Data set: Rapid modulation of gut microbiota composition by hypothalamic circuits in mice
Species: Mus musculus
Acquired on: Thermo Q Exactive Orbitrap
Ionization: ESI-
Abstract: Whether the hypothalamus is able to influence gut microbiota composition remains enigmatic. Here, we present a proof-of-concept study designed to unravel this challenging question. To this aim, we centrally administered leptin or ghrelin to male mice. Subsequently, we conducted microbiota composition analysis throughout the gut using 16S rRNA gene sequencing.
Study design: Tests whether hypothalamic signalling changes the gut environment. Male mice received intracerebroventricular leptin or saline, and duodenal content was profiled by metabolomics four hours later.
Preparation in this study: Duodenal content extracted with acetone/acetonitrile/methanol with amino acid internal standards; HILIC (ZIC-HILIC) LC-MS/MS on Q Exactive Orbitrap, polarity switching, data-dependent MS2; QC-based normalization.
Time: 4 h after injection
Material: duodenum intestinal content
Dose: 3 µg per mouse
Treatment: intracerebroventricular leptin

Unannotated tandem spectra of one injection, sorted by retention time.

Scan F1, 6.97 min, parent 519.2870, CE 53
<pre>
58.9093 Th / 8
79.9579 Th / 17
81.9535 Th / 58
82.9612 Th / 13
83.9579 Th / 15
281.8141 Th / 11
301.7550 Th / 11
493.8405 Th / 12
519.2905 Th / 100
</pre>

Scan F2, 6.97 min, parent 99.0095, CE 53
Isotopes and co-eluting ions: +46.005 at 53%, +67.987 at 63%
<pre>
55.8617 Th / 78
63.0515 Th / 84
72.4783 Th / 100
90.3229 Th / 95
96.0277 Th / 99
</pre>

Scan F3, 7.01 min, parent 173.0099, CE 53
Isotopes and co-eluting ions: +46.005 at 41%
<pre>
53.6231 Th / 17
57.1102 Th / 15
81.6308 Th / 20
91.9911 Th / 100
99.9876 Th / 21
104.4883 Th / 22
</pre>

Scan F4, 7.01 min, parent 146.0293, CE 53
<pre>
52.4824 Th / 18
63.6571 Th / 18
66.5205 Th / 18
82.4952 Th / 19
90.7747 Th / 22
91.9900 Th / 100
92.7348 Th / 20
126.5462 Th / 22
</pre>

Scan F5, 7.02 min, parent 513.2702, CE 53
<pre>
79.9577 Th / 100
80.9656 Th / 13
91.9913 Th / 4
106.9822 Th / 8
124.0089 Th / 7
513.2722 Th / 50
</pre>

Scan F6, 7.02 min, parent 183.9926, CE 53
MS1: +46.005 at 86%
<pre>
57.0721 Th / 20
61.0211 Th / 22
68.9961 Th / 100
69.9994 Th / 57
83.0560 Th / 22
94.0805 Th / 23
113.9904 Th / 33
</pre>

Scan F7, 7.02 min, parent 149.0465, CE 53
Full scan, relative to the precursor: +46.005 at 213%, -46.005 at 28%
<pre>
50.7787 Th / 11
50.8162 Th / 13
62.5764 Th / 13
84.5627 Th / 13
91.9915 Th / 100
</pre>

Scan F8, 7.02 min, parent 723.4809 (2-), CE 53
<pre>
152.9972 Th / 18
279.2334 Th / 100
280.2364 Th / 16
446.8358 Th / 6
723.4813 Th / 31
779.9598 Th / 9
</pre>

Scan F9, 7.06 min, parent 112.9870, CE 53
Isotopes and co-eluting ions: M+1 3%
<pre>
68.9958 Th / 100
</pre>

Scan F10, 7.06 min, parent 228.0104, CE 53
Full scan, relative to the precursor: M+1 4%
<pre>
79.9578 Th / 100
91.9909 Th / 7
106.0435 Th / 6
119.0515 Th / 17
121.0310 Th / 13
130.0438 Th / 8
131.0517 Th / 6
143.0515 Th / 9
145.0671 Th / 6
189.0568 Th / 11
228.0108 Th / 6
</pre>

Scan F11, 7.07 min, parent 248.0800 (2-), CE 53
<pre>
53.2881 Th / 6
70.8543 Th / 7
78.1063 Th / 7
79.0556 Th / 7
79.9577 Th / 100
88.7614 Th / 6
91.9895 Th / 12
91.9945 Th / 10
108.0232 Th / 10
184.0027 Th / 29
200.2488 Th / 7
223.0769 Th / 9
226.4359 Th / 7
248.0814 Th / 15
287.0383 Th / 19
377.4634 Th / 10
</pre>

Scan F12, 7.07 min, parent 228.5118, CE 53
<pre>
68.9959 Th / 79
79.9578 Th / 100
91.9893 Th / 5
106.0437 Th / 5
112.9870 Th / 21
119.0518 Th / 13
121.0308 Th / 11
130.0440 Th / 5
131.0515 Th / 6
143.0516 Th / 8
145.0669 Th / 4
182.9897 Th / 6
189.0563 Th / 10
</pre>

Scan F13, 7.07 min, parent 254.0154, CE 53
<pre>
61.9883 Th / 100
91.9919 Th / 4
</pre>

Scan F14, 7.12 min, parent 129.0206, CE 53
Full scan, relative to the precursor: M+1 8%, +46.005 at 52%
<pre>
51.9199 Th / 25
84.9435 Th / 91
91.9875 Th / 59
91.9937 Th / 100
</pre>

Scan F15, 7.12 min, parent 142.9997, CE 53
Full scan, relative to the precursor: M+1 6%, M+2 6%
<pre>
52.2748 Th / 77
56.1788 Th / 55
56.3857 Th / 62
56.7817 Th / 58
91.9923 Th / 100
102.6330 Th / 81
142.9997 Th / 99
</pre>

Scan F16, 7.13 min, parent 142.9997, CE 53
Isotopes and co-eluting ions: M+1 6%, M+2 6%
<pre>
55.3881 Th / 46
56.8539 Th / 51
59.0975 Th / 58
59.2976 Th / 64
64.3514 Th / 62
75.6434 Th / 54
91.6619 Th / 55
91.9926 Th / 100
95.3565 Th / 62
101.4057 Th / 57
107.0545 Th / 57
</pre>

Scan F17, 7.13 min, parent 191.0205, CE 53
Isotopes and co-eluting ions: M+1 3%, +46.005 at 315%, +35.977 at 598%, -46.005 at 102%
<pre>
52.9267 Th / 32
59.0139 Th / 72
71.0142 Th / 64
87.0092 Th / 49
99.1080 Th / 42
112.9896 Th / 100
187.1057 Th / 51
</pre>

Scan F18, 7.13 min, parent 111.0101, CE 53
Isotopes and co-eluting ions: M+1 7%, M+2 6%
<pre>
53.6361 Th / 33
80.9408 Th / 38
83.0144 Th / 100
86.7002 Th / 38
</pre>

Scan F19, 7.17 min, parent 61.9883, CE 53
<pre>
61.9884 Th / 100
</pre>

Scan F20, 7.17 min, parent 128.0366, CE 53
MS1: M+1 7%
<pre>
63.2246 Th / 11
63.3508 Th / 11
71.3364 Th / 10
91.9883 Th / 25
91.9941 Th / 20
128.0369 Th / 100
</pre>

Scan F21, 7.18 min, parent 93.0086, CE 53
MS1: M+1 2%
<pre>
65.0146 Th / 68
87.9859 Th / 51
93.0106 Th / 100
</pre>

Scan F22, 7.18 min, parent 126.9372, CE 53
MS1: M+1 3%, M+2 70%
<pre>
67.0862 Th / 11
82.9465 Th / 100
88.0860 Th / 11
91.9901 Th / 14
</pre>

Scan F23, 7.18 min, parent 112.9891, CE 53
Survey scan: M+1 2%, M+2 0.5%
<pre>
68.9959 Th / 100
</pre>

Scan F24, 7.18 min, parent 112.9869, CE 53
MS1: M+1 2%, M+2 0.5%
<pre>
68.9958 Th / 100
</pre>

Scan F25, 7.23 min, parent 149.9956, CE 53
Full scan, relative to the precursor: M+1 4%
<pre>
69.0370 Th / 39
91.9888 Th / 51
91.9934 Th / 69
149.9963 Th / 100
</pre>

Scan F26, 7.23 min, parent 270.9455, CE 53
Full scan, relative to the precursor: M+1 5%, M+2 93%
<pre>
78.9193 Th / 100
</pre>

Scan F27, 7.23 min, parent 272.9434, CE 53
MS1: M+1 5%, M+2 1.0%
<pre>
80.9174 Th / 100
</pre>

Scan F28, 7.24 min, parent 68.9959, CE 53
<pre>
55.0528 Th / 100
</pre>

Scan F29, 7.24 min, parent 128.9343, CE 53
<pre>
62.3610 Th / 16
67.0190 Th / 31
84.9438 Th / 100
94.1852 Th / 14
101.5044 Th / 15
114.1904 Th / 15
</pre>

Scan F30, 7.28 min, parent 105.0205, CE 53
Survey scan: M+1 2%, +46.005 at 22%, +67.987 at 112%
<pre>
59.0138 Th / 24
72.9934 Th / 36
75.0092 Th / 42
91.9929 Th / 15
105.0207 Th / 100
</pre>

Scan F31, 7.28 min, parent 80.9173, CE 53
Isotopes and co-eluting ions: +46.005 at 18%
<pre>
80.9173 Th / 100
</pre>

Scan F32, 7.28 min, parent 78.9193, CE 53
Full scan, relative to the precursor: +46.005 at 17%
<pre>
78.9194 Th / 100
</pre>

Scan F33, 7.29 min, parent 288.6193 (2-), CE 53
<pre>
79.9577 Th / 73
80.9657 Th / 8
91.9909 Th / 4
96.9611 Th / 100
106.9820 Th / 4
288.6196 Th / 14
480.2808 Th / 12
547.3005 Th / 4
</pre>

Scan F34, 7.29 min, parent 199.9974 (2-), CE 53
<pre>
53.2368 Th / 6
57.9755 Th / 6
70.4430 Th / 7
79.9578 Th / 100
91.9889 Th / 9
91.9938 Th / 9
93.0354 Th / 11
104.0546 Th / 7
119.0517 Th / 34
121.0311 Th / 44
262.4290 Th / 9
283.7004 Th / 9
</pre>

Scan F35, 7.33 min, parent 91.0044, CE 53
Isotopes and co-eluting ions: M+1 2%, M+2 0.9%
<pre>
54.2144 Th / 75
54.4842 Th / 73
57.5591 Th / 67
63.3288 Th / 69
63.6089 Th / 67
63.8295 Th / 70
72.1058 Th / 80
72.7621 Th / 78
80.7831 Th / 100
</pre>

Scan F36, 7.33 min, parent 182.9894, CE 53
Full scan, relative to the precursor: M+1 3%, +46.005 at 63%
<pre>
68.9959 Th / 100
112.9871 Th / 26
</pre>

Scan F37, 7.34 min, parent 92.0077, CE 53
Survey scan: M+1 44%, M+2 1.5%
<pre>
53.8908 Th / 83
62.9156 Th / 96
79.0881 Th / 100
</pre>

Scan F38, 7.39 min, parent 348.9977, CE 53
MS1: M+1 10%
<pre>
80.9173 Th / 100
</pre>

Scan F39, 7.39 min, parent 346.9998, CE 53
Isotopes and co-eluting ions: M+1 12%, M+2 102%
<pre>
78.9192 Th / 100
</pre>

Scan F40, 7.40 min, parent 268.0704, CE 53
<pre>
65.0146 Th / 14
65.9986 Th / 18
66.0180 Th / 5
67.0020 Th / 6
91.9908 Th / 5
92.0263 Th / 52
93.0234 Th / 8
93.0297 Th / 31
108.0217 Th / 37
109.0252 Th / 20
126.0324 Th / 44
127.0364 Th / 24
135.0327 Th / 100
136.0368 Th / 83
</pre>

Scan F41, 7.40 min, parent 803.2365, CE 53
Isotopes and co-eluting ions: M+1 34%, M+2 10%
<pre>
65.0145 Th / 8
65.9986 Th / 8
91.9897 Th / 8
92.0262 Th / 44
108.0217 Th / 19
126.0324 Th / 43
135.0328 Th / 100
267.0730 Th / 12
535.1555 Th / 5
</pre>

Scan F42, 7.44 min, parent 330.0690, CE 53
<pre>
59.0304 Th / 5
61.9884 Th / 100
68.0899 Th / 5
91.9887 Th / 20
91.9947 Th / 13
123.0944 Th / 7
139.8698 Th / 6
210.8033 Th / 5
213.1218 Th / 5
</pre>

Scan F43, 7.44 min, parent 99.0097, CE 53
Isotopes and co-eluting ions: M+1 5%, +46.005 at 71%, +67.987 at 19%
<pre>
69.9876 Th / 19
71.0141 Th / 100
91.9881 Th / 53
91.9940 Th / 54
</pre>

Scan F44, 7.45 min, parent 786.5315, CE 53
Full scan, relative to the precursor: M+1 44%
<pre>
78.9595 Th / 100
152.9971 Th / 5
283.2654 Th / 15
786.5339 Th / 12
</pre>

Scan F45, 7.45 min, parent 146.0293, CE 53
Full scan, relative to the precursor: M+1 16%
<pre>
69.0882 Th / 57
89.0587 Th / 74
91.9896 Th / 100
96.8562 Th / 80
128.1603 Th / 71
</pre>

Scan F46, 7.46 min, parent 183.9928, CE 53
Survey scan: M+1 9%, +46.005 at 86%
<pre>
68.9959 Th / 100
69.9994 Th / 53
113.9905 Th / 26
145.0714 Th / 10
</pre>

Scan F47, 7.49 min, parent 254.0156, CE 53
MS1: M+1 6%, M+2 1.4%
<pre>
61.9883 Th / 100
</pre>

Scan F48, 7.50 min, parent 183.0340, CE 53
<pre>
68.9958 Th / 100
80.9656 Th / 6
112.9871 Th / 25
</pre>

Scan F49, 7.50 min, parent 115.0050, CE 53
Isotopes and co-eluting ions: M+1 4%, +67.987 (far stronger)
<pre>
53.9390 Th / 21
61.9556 Th / 23
71.0140 Th / 100
91.9904 Th / 77
</pre>

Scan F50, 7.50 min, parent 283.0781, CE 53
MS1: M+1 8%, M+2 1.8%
<pre>
61.9884 Th / 100
</pre>

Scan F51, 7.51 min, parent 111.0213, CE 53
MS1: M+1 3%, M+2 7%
<pre>
54.9031 Th / 13
56.0863 Th / 10
56.3535 Th / 12
56.4904 Th / 12
60.4080 Th / 10
104.6881 Th / 12
111.0214 Th / 100
</pre>
